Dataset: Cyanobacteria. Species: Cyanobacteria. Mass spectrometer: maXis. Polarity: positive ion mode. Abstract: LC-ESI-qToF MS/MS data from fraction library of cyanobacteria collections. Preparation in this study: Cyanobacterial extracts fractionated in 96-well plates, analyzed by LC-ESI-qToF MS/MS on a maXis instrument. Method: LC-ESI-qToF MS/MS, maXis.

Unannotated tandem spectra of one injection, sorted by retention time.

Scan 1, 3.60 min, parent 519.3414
211.094 8
229.076 2
231.118 2
261.144 2
271.168 2
276.096 2
295.131 1
296.096 1
308.146 29
309.147 9
321.168 2
337.178 1
343.147 2
404.282 1
475.271 2
495.214 2
498.494 1
498.817 2
501.327 2
502.333 2
517.317 3
519.339 100

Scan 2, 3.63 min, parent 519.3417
133.996 1
205.116 1
207.133 1
211.065 2
211.094 8
234.184 2
240.102 1
261.143 2
280.154 2
296.858 1
308.147 25
309.152 6
365.155 1
386.267 1
404.278 3
465.701 1
475.313 1
494.125 1
501.327 3
503.302 2
517.320 5
519.341 100

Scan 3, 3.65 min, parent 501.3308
142.123 7
173.082 7
179.065 7
185.143 11
213.026 7
225.085 8
237.016 8
269.153 7
294.121 12
321.111 8
329.186 7
345.138 9
404.274 28
406.292 9
435.244 7
479.350 8
480.351 18
481.350 13
482.365 8
483.347 8
499.119 10
501.329 100

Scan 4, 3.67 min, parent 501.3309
198.189 5
207.099 5
226.125 6
286.145 5
286.170 6
303.166 6
329.212 6
404.274 20
405.282 13
421.858 5
467.266 6
473.332 6
480.348 33
481.361 14
485.336 5
486.269 5
498.253 6
498.348 7
498.378 7
499.124 8
499.313 7
501.330 100

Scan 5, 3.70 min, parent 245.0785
95.049 8
124.992 10
126.034 9
128.024 9
131.086 13
135.049 13
151.008 18
154.066 10
161.133 9
163.072 14
169.015 13
172.073 13
174.075 10
176.067 12
184.087 9
192.035 11
197.134 13
199.109 10
204.034 9
243.083 14
243.159 13
245.079 100

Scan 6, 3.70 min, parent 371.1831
111.055 9
148.089 8
171.116 8
175.120 8
179.154 8
183.118 10
193.059 10
198.209 8
213.053 8
228.145 14
229.115 8
234.123 9
275.197 20
276.199 10
291.154 10
297.185 8
327.158 32
332.115 9
355.194 10
369.130 12
369.164 10
371.187 100

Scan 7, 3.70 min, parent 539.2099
137.099 8
167.078 7
170.053 8
179.071 8
193.106 8
199.039 8
205.105 8
209.077 7
211.065 8
229.079 10
239.095 7
245.078 8
252.100 11
281.000 8
295.122 7
308.150 9
318.112 8
326.114 7
326.159 9
475.251 8
521.191 7
539.213 100

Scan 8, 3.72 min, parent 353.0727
105.918 7
145.104 8
149.093 9
159.065 8
165.062 7
176.106 10
189.127 7
193.122 7
207.093 8
208.100 8
211.060 10
229.074 8
247.095 7
273.147 13
275.053 7
276.179 7
304.169 7
312.672 7
315.091 7
331.038 7
351.212 11
353.072 100

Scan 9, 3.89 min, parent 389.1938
135.043 8
151.036 38
191.068 63
193.083 10
199.072 11
205.084 11
215.106 13
227.106 8
231.100 17
233.114 7
239.101 15
245.112 32
246.116 13
261.114 11
285.145 37
286.151 17
303.118 26
343.152 100
344.154 13
355.187 23
371.179 16
389.191 36

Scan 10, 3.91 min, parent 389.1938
149.057 6
151.036 6
175.106 7
191.067 43
205.084 18
219.095 7
227.104 9
233.118 8
239.100 15
245.115 27
246.125 8
275.196 7
285.147 25
286.146 11
303.118 22
325.140 18
343.151 100
344.155 13
345.160 9
355.187 18
387.179 7
389.189 23

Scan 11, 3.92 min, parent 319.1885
124.990 7
131.087 6
157.063 6
162.980 7
165.090 6
169.016 6
170.060 6
177.127 6
180.984 6
199.145 7
205.132 6
232.114 6
258.991 6
259.202 6
273.220 6
280.266 7
283.195 7
287.080 7
303.187 6
307.119 7
317.207 7
319.187 100

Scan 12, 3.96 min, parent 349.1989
140.077 12
145.098 12
159.075 14
161.057 45
187.071 38
207.098 12
211.065 13
219.108 11
219.130 13
241.118 15
243.137 12
261.151 13
273.146 12
275.158 20
277.086 12
301.137 26
303.157 34
315.194 12
331.192 39
332.191 18
347.181 100
349.197 74

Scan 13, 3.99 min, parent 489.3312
159.077 3
181.083 6
182.093 2
221.148 4
232.921 3
257.184 3
269.110 3
273.029 2
278.134 24
279.140 5
289.175 4
311.062 2
323.118 2
326.684 2
360.217 2
402.200 2
451.989 2
470.246 2
486.286 5
487.231 2
487.291 4
489.330 100

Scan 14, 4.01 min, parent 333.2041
117.071 2
119.082 2
121.099 2
128.057 2
129.070 2
133.102 2
137.059 3
161.132 2
197.133 2
201.128 2
203.023 3
217.121 2
245.155 2
279.175 2
295.167 2
298.191 3
313.177 3
316.187 2
329.171 2
331.072 8
331.188 39
333.203 100

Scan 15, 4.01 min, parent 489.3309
121.100 4
181.082 14
183.088 4
199.105 3
219.037 5
231.132 3
234.186 3
278.136 39
279.141 11
294.205 4
300.172 3
320.181 3
361.121 3
390.201 3
402.136 4
405.047 4
467.101 3
467.979 4
474.281 3
486.284 4
487.297 4
489.330 100

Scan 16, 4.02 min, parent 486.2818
109.000 10
181.084 38
192.851 10
257.967 13
272.145 10
274.059 11
275.115 10
278.136 100
279.142 15
286.174 11
318.016 13
323.050 10
329.204 12
339.162 10
389.223 10
396.798 11
401.127 10
407.253 10
411.159 12
446.249 10
466.304 11
486.276 11

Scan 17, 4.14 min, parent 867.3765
215.143 5
289.063 6
297.149 6
309.096 6
327.206 9
345.089 6
395.100 6
437.193 22
445.178 5
453.167 100
454.171 20
455.168 17
456.231 7
476.013 6
488.302 6
490.327 5
516.222 5
618.919 6
695.240 5
706.447 6
760.688 7
802.404 5

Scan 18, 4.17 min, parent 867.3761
148.192 4
189.129 4
211.058 4
214.169 4
289.110 4
309.131 4
353.182 5
431.494 4
437.194 13
453.167 100
454.172 27
454.243 4
455.166 15
488.302 5
502.352 4
506.315 5
513.174 4
541.072 4
597.071 4
625.043 5
680.628 4
687.739 4

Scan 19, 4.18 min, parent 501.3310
149.035 1
179.100 1
193.083 4
196.103 1
234.184 2
255.104 1
290.136 20
291.140 4
291.277 1
292.147 2
293.159 1
303.131 1
330.140 1
348.707 1
353.686 1
365.164 1
437.191 1
483.319 1
499.158 1
499.265 1
499.304 1
501.329 100

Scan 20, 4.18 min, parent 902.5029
278.135 3
405.128 2
433.234 3
437.060 3
437.193 100
438.197 33
439.202 6
476.200 3
486.299 4
488.298 78
489.300 35
490.295 9
490.337 4
502.120 3
508.312 3
509.331 3
561.163 3
581.265 3
589.224 2
611.159 2
616.702 2
703.234 3

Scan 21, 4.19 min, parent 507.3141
137.059 10
138.070 13
243.838 10
255.073 10
256.116 10
290.096 9
301.069 11
303.173 9
313.172 10
319.216 10
371.113 9
387.125 10
391.246 44
429.095 11
437.197 32
438.201 16
488.297 100
489.297 23
490.309 13
504.341 15
504.840 11
507.312 77

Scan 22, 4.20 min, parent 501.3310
144.017 2
147.126 2
181.066 1
193.083 13
194.088 3
230.963 2
234.186 3
239.104 2
290.137 42
291.138 10
292.147 4
293.152 2
404.275 2
407.049 1
437.194 2
467.214 1
480.371 1
488.334 2
499.166 4
499.310 1
499.607 1
501.330 100

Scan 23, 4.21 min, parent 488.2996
162.132 5
174.983 5
175.114 5
224.900 6
226.116 5
242.006 5
247.147 5
268.160 5
278.137 24
286.167 7
287.163 12
306.129 5
308.100 6
309.187 5
323.119 5
391.245 12
392.247 11
457.227 5
467.317 14
468.321 9
486.298 6
488.298 100

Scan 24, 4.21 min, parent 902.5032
270.840 2
323.012 3
391.243 3
437.193 79
438.195 22
439.201 5
440.197 2
464.396 2
488.299 100
489.302 23
490.304 6
506.310 2
634.630 2
806.616 2
815.754 3

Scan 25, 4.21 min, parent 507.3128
122.094 7
133.101 6
173.076 7
249.101 7
263.088 7
267.181 8
272.162 6
292.148 8
308.147 9
345.104 7
391.243 44
392.250 11
411.164 6
437.201 17
438.198 10
488.296 76
489.299 24
490.303 9
504.289 11
504.347 9
505.334 12
507.314 100

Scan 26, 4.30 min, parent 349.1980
111.082 9
147.082 13
183.105 9
189.087 19
206.125 17
235.126 8
237.184 17
247.132 19
259.158 8
261.109 10
261.153 11
263.123 21
263.214 9
301.208 18
302.878 8
303.158 25
332.195 17
340.164 10
347.181 21
347.217 22
347.257 11
349.197 100

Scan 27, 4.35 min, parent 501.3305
133.032 5
136.089 6
156.139 4
159.063 5
161.102 5
191.937 6
193.080 8
195.099 6
224.133 4
234.184 6
266.134 6
290.132 27
291.145 9
292.151 16
298.097 5
321.147 5
323.137 5
380.178 6
404.277 12
409.885 7
422.198 5
501.330 100

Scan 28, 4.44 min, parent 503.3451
193.082 10
195.098 9
196.101 5
211.061 6
214.951 4
236.134 5
241.084 5
290.140 9
291.162 7
292.151 29
293.043 6
293.152 7
296.947 4
313.197 4
349.155 5
389.184 5
407.166 4
429.071 4
430.082 5
437.186 5
501.328 78
503.346 100

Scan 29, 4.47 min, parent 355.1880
91.069 11
103.076 16
131.081 10
143.094 10
175.138 8
181.101 9
209.117 9
210.111 8
224.074 10
227.153 10
229.080 8
248.934 9
251.109 9
259.193 9
275.202 9
291.188 10
294.155 9
335.200 10
337.162 11
353.168 18
353.267 12
355.190 100

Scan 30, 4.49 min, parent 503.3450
154.055 4
195.099 7
238.049 4
239.058 4
266.141 4
290.137 10
292.150 21
293.157 9
303.132 4
308.156 4
331.186 5
362.670 4
404.272 7
406.343 4
437.186 5
444.377 4
445.286 4
483.312 7
483.565 4
488.293 4
501.327 88
503.344 100
